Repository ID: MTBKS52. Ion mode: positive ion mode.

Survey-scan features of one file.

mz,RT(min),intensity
330.551,4.16,1.0e1
310.041,4.17,1.3e1
181.047,4.19,4.5e1
156.966,4.19,1.2e1
111.015,4.21,2.1e1
169.978,4.21,1.1e1
593.145,4.21,1.0e1
655.174,4.23,2.8e1
130.965,4.25,5.2e1
117.936,4.25,8.9e0
611.153,4.25,3.6e1
115.964,4.26,1.2e1
529.035,4.28,3.5e1
1211.290,4.29,5.9e1
595.868,4.29,1.4e1
618.131,4.30,4.3e1
552.311,4.30,2.9e1
600.198,4.30,1.4e1
694.072,4.30,1.2e1
326.043,4.30,1.2e1
128.949,4.35,4.4e1
112.954,4.35,1.4e1
156.966,4.35,1.3e1
186.953,4.36,3.1e1
158.002,4.36,1.7e1
102.014,4.37,9.1e0
779.169,4.39,6.1e1
811.102,4.39,5.3e1
337.060,4.39,3.0e1
105.032,4.39,3.0e1
518.217,4.39,2.4e1
597.169,4.40,1.9e1
567.152,4.40,1.1e1
772.208,4.41,1.4e1
841.115,4.41,6.1e1
1465.277,4.41,3.8e1
843.112,4.41,1.8e1
1302.230,4.42,6.6e1
665.070,4.42,2.7e1
803.178,4.42,1.9e1
677.092,4.42,9.1e0
801.179,4.43,5.2e1
809.179,4.43,4.9e1
840.112,4.43,3.7e1
559.037,4.43,3.2e1
159.963,4.44,1.4e1
130.965,4.47,6.7e1
186.954,4.47,3.7e1
737.411,4.49,1.1e1
112.961,4.50,1.0e1
802.207,4.51,2.1e1
111.982,4.51,1.5e1
128.949,4.52,4.9e1
143.960,4.52,9.1e0
715.121,4.53,3.3e1
682.141,4.53,2.4e1
141.956,4.55,3.2e1
114.970,4.55,1.6e1
145.927,4.55,1.4e1
130.009,4.55,9.1e0
110.018,4.58,1.2e1
128.952,4.58,4.8e1
577.164,4.58,1.6e1
113.963,4.60,5.8e1
114.967,4.61,1.6e1
143.115,4.61,9.3e0
582.140,4.62,3.1e1
115.960,4.62,1.4e1
141.954,4.63,3.8e1
186.957,4.63,3.7e1
130.005,4.63,1.0e1
233.079,4.64,1.9e1
311.126,4.65,7.1e1
593.136,4.65,3.0e1
312.121,4.65,2.3e1
596.179,4.65,1.9e1
594.153,4.65,1.9e1
110.012,4.65,1.1e1
538.227,4.66,6.8e1
358.135,4.66,4.8e1
543.189,4.66,4.7e1
759.208,4.66,3.5e1
137.060,4.67,1.2e1
147.040,4.69,6.4e1
130.966,4.69,5.4e1
289.990,4.69,1.6e1
114.968,4.69,1.4e1
112.014,4.71,1.7e1
139.978,4.71,9.1e0
465.106,4.72,1.9e1
102.009,4.74,9.1e0
544.055,4.74,3.5e1
656.186,4.74,2.0e1
112.954,4.76,1.4e1
154.986,4.76,9.9e0
141.957,4.78,3.3e1
112.011,4.78,2.0e1
595.178,4.79,3.1e1
787.194,4.79,2.3e1
145.928,4.79,1.8e1
186.957,4.80,3.2e1
110.016,4.80,1.4e1
100.504,4.80,1.2e1
111.018,4.81,3.9e1
114.972,4.81,1.2e1
115.970,4.82,1.0e1
139.985,4.83,9.4e0
169.977,4.84,1.0e1
115.962,4.85,1.3e1
800.201,4.85,3.7e1
147.044,4.85,3.1e1
428.067,4.85,2.6e1
795.130,4.86,6.0e1
800.189,4.86,3.2e1
798.155,4.86,3.2e1
1626.314,4.86,2.8e1
833.189,4.86,2.5e1
565.146,4.86,1.8e1
413.061,4.87,3.1e1
1572.402,4.87,2.6e1
1595.316,4.88,3.8e1
1256.222,4.88,1.4e1
649.063,4.89,3.1e1
650.078,4.89,1.2e1
405.073,4.90,1.6e1
110.014,4.92,1.2e1
301.070,4.94,2.5e1
851.286,4.94,1.6e1
717.186,4.95,2.7e1
678.070,4.95,9.9e0
207.066,4.96,4.8e1
145.928,4.96,1.5e1
102.016,4.96,1.4e1
111.983,4.97,2.2e1
182.188,4.98,3.7e1
595.160,4.98,2.3e1
102.010,5.00,1.0e1
171.994,5.00,8.1e0
113.961,5.01,4.6e1
112.011,5.01,1.3e1
100.505,5.01,8.1e0
510.234,5.02,2.8e1
189.087,5.02,2.3e1
671.185,5.03,4.9e1
169.973,5.03,1.1e1
738.100,5.04,5.0e1
661.170,5.04,4.3e1
594.268,5.04,3.4e1
493.138,5.04,2.4e1
1331.303,5.04,1.1e1
128.951,5.05,5.5e1
141.959,5.07,3.9e1
115.963,5.07,1.4e1
708.086,5.07,1.2e1
186.956,5.07,3.7e1
113.964,5.08,5.9e1
128.947,5.09,4.4e1
110.015,5.10,1.4e1
447.184,5.11,4.1e1
145.930,5.12,1.3e1
112.972,5.13,8.6e0
802.206,5.15,4.9e1
788.208,5.15,4.1e1
112.953,5.15,9.1e0
111.019,5.16,4.0e1
655.158,5.17,2.1e1
117.932,5.17,8.1e0
793.177,5.18,1.0e1
186.953,5.18,3.6e1
799.156,5.18,3.5e1
111.983,5.19,2.2e1
112.955,5.20,1.1e1
110.012,5.20,1.1e1
594.268,5.21,1.4e1
449.096,5.22,1.6e1
100.509,5.22,1.0e1
550.243,5.23,1.5e1
141.958,5.23,3.1e1
105.033,5.23,2.0e1
111.018,5.24,4.8e1
891.165,5.27,2.5e1
149.024,5.27,1.3e1
592.047,5.29,6.3e1
1530.277,5.29,5.1e1
1041.169,5.29,3.8e1
590.089,5.29,3.6e1
758.192,5.30,3.6e1
1007.231,5.31,5.4e1
1500.276,5.31,2.5e1
330.064,5.31,2.1e1
829.175,5.32,4.8e1
159.962,5.34,1.3e1
603.074,5.34,1.1e1
845.195,5.34,6.1e1
128.952,5.34,5.0e1
393.184,5.35,3.1e1
520.225,5.35,2.9e1
112.014,5.36,2.1e1
267.058,5.37,9.5e0
741.208,5.39,1.1e1
